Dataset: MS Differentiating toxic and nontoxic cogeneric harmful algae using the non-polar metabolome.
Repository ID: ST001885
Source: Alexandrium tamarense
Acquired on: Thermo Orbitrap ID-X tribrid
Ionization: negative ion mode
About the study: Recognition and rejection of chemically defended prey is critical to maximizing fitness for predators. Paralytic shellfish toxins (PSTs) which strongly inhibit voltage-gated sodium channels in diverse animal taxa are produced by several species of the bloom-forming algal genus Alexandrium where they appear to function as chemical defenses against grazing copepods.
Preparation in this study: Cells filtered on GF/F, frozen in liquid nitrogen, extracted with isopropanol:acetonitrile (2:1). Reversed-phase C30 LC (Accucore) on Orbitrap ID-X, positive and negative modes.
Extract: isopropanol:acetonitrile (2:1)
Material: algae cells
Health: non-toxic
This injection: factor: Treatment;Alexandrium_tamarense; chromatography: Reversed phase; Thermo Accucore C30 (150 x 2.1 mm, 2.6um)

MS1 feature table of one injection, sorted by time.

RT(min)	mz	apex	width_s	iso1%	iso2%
0.73	604.871	1.9e5	3	63	103
0.73	155.865	1.9e5	3	-	-
0.73	504.916	1.8e5	2	-	-
0.73	570.905	1.4e5	4	-	-
0.73	569.908	1.4e5	2	-	-
0.73	167.834	1.2e5	3	-	-
0.73	576.876	1.2e5	3	-	-
0.74	558.878	3.8e5	3	-	-
0.74	494.886	3.1e5	3	30	-
0.74	560.875	2.2e5	3	49	40
0.74	596.839	2.1e5	3	-	-
0.74	594.842	2.1e5	3	-	-
0.74	548.851	1.9e5	3	-	-
0.74	163.002	1.6e5	6	-	-
0.74	413.105	1.6e5	10	-	-
0.74	550.848	1.6e5	2	-	-
0.74	598.837	1.5e5	3	-	-
0.74	474.036	1.5e5	9	-	-
0.74	597.840	1.5e5	3	-	-
0.74	462.896	1.3e5	4	-	-
0.74	173.436	1.2e5	4	-	-
0.74	331.918	1.2e5	4	-	-
0.74	540.819	1.1e5	2	-	-
0.74	517.058	1.0e5	4	-	-
0.74	464.894	1.0e5	2	-	-
0.74	408.934	1.0e5	4	-	-
0.74	204.792	1.0e5	4	-	-
0.75	472.831	5.8e5	3	-	-
0.75	257.897	5.1e5	4	-	-
0.75	380.905	4.4e5	5	21	-
0.75	470.834	3.9e5	4	34	-
0.75	474.828	3.7e5	4	48	36
0.75	436.867	3.4e5	3	29	29
0.75	462.802	3.0e5	4	39	63
0.75	332.915	2.9e5	5	-	-
0.75	586.810	2.7e5	3	-	-
0.75	434.869	2.6e5	3	41	-
0.75	588.808	2.1e5	3	46	36
0.75	584.813	1.9e5	3	58	-
0.75	426.838	1.8e5	4	-	-
0.75	372.873	1.8e5	3	-	-
0.75	336.949	1.7e5	4	-	-
0.75	587.811	1.7e5	3	-	-
0.75	350.818	1.6e5	4	-	-
0.75	224.907	1.6e5	3	-	-
0.75	152.944	1.4e5	6	-	-
0.75	576.781	1.3e5	3	-	-
0.75	398.905	1.2e5	4	-	-
0.75	448.893	1.2e5	4	-	-
0.75	502.857	1.2e5	3	-	-
0.75	460.805	1.1e5	3	-	-
0.75	486.855	1.1e5	3	-	-
0.75	300.846	1.1e5	3	-	-
0.75	290.817	1.1e5	3	-	-
0.75	504.855	1.1e5	2	-	-
0.75	424.840	1.1e5	2	-	-
0.75	578.779	1.0e5	3	-	-
0.75	400.902	1.0e5	3	-	-
0.76	248.865	5.6e5	4	15	-
0.76	358.850	4.9e5	4	38	53
0.76	326.920	3.6e5	4	35	84
0.76	356.852	3.5e5	4	-	-
0.76	243.099	3.0e5	7	-	-
0.76	473.832	3.0e5	3	-	-
0.76	289.949	2.8e5	4	-	-
0.76	310.860	2.7e5	3	-	-
0.76	348.821	2.5e5	4	-	-
0.76	298.849	2.1e5	4	-	-
0.76	290.957	1.8e5	4	-	-
0.76	288.820	1.8e5	3	-	-
0.76	286.822	1.5e5	3	-	-
0.76	150.947	1.5e5	4	-	-
0.76	296.851	1.5e5	4	-	-
0.76	516.083	1.4e5	6	-	-
0.76	494.826	1.4e5	2	-	-
0.76	305.903	1.2e5	4	-	-
0.76	264.868	1.2e5	3	-	-
0.76	378.847	1.2e5	3	-	-
0.76	530.791	1.0e5	3	-	-
0.76	390.873	1.0e5	4	-	-
0.76	222.969	6.2e5	4	-	-
0.76	212.940	5.1e5	4	20	79
0.76	318.888	4.5e5	3	-	-
0.76	320.889	4.1e5	4	32	79
0.76	269.892	3.6e5	4	22	82
0.76	238.835	3.2e5	3	-	-
0.76	316.891	3.1e5	3	25	-
0.76	312.857	2.9e5	4	-	-
0.76	224.812	2.6e5	3	-	-
0.76	224.966	2.5e5	4	-	-
0.76	206.908	2.5e5	3	-	-
0.76	314.854	2.1e5	3	-	-
0.76	226.809	2.0e5	3	-	-
0.76	152.973	2.0e5	4	-	-
0.76	222.815	1.8e5	2	-	-
0.76	380.844	1.7e5	3	-	-
0.76	357.853	1.7e5	4	-	-
0.76	449.082	1.6e5	6	-	-
0.76	320.886	1.6e5	4	-	-
0.76	191.922	1.6e5	3	-	-
0.76	201.951	1.5e5	4	-	-
0.76	208.906	1.5e5	3	-	-
0.76	388.876	1.5e5	4	-	-
0.76	154.970	1.4e5	4	-	-
0.76	295.874	1.4e5	3	-	-
0.76	182.870	1.4e5	4	-	-
0.76	402.123	1.4e5	6	-	-
0.76	283.915	1.3e5	3	-	-
0.76	302.828	1.2e5	3	-	-
0.76	274.896	1.2e5	2	-	-
0.76	349.821	1.1e5	3	-	-
0.76	307.900	1.1e5	3	-	-
0.76	258.983	1.1e5	3	-	-
0.76	167.937	1.0e5	3	-	-
0.76	284.925	1.0e5	3	-	-
0.76	291.947	1.0e5	4	-	-
0.76	324.883	9.8e4	4	-	-
0.77	165.940	3.7e5	4	-	-
0.77	585.231	2.5e5	7	-	-
0.77	346.824	1.5e5	4	-	-
0.77	403.089	1.5e5	3	-	-
0.77	193.919	1.2e5	2	-	-
0.77	175.969	1.1e5	3	-	-
0.77	290.950	1.1e5	3	-	-
0.77	341.088	1.0e5	2	-	-
0.77	338.946	1.0e5	4	-	-
0.77	192.959	9.9e4	3	-	-
0.77	311.861	9.8e4	3	-	-
0.78	196.911	4.9e5	4	-	-
0.78	168.038	3.3e5	4	-	-
0.78	310.070	2.2e5	7	-	-
0.78	184.927	1.9e5	4	-	-
0.78	387.133	1.7e5	9	-	-
0.78	209.949	1.3e5	3	-	-
0.79	258.062	4.7e5	4	-	-
0.79	232.998	4.6e5	6	-	-
0.79	294.039	4.0e5	6	-	-
0.79	167.002	3.3e5	7	-	-
0.79	321.038	3.2e5	4	-	-
0.79	939.642	2.9e5	7	57	-
0.79	212.057	2.4e5	4	-	-
0.79	265.039	1.9e5	6	-	-
0.79	161.944	1.7e5	4	-	-
0.79	241.012	1.5e5	4	-	-
0.79	299.866	1.5e5	9	-	-
0.79	226.036	1.1e5	4	-	-
0.80	351.075	6.2e5	4	-	-
0.80	326.065	4.2e5	4	-	-
0.80	193.916	3.5e5	4	-	-
0.80	433.118	3.4e5	3	-	-
0.80	369.159	3.2e5	2	-	-
0.80	181.017	3.0e5	6	-	-
0.80	268.041	2.7e5	3	-	-
0.80	165.022	2.2e5	7	-	-
0.80	166.026	2.0e5	4	-	-
0.80	294.075	1.6e5	6	-	-
0.80	533.254	1.6e5	5	-	-
0.80	269.044	1.6e5	3	-	-
0.80	225.906	1.4e5	2	-	-
0.80	182.046	1.2e5	5	-	-
0.80	328.062	1.2e5	2	-	-
0.80	393.150	1.2e5	4	-	-
0.80	394.200	1.1e5	3	-	-
0.80	308.054	1.1e5	3	-	-
0.80	196.025	9.9e4	2	-	-
0.81	300.102	5.8e5	3	-	-
0.81	391.153	4.9e5	6	-	-
0.81	482.133	4.9e5	4	25	-
0.81	341.124	4.3e5	5	-	-
0.81	227.060	4.2e5	10	-	-
0.81	374.221	4.0e5	3	-	-
0.81	316.133	3.8e5	2	-	-
0.81	327.120	3.5e5	9	-	-
0.81	314.118	3.2e5	3	-	-
0.81	342.119	3.0e5	3	-	-
0.81	410.070	2.7e5	3	-	-
0.81	434.195	2.7e5	4	-	-
0.81	354.096	2.4e5	4	-	-
0.81	261.138	2.3e5	5	-	-
0.81	209.944	2.2e5	6	-	-
0.81	475.213	2.2e5	8	-	-
0.81	310.093	2.1e5	3	-	-
0.81	302.099	2.0e5	3	-	-
0.81	433.127	1.9e5	4	-	-
0.81	298.943	1.7e5	6	-	-
0.81	406.155	1.5e5	3	-	-
0.81	528.241	1.5e5	3	-	-
0.81	444.224	1.4e5	8	-	-
0.81	415.107	1.4e5	3	-	-
0.81	376.218	1.3e5	3	-	-
0.81	293.071	1.3e5	3	-	-
0.81	347.090	1.2e5	2	-	-
0.81	210.041	1.1e5	2	-	-
0.81	225.062	1.0e5	14	-	-
0.81	313.062	1.0e5	4	-	-
0.82	309.135	5.9e5	9	-	-
0.82	489.191	3.8e5	6	-	-
0.82	280.047	3.7e5	4	-	-
0.82	279.064	3.4e5	6	-	-
0.82	220.098	2.9e5	3	-	-
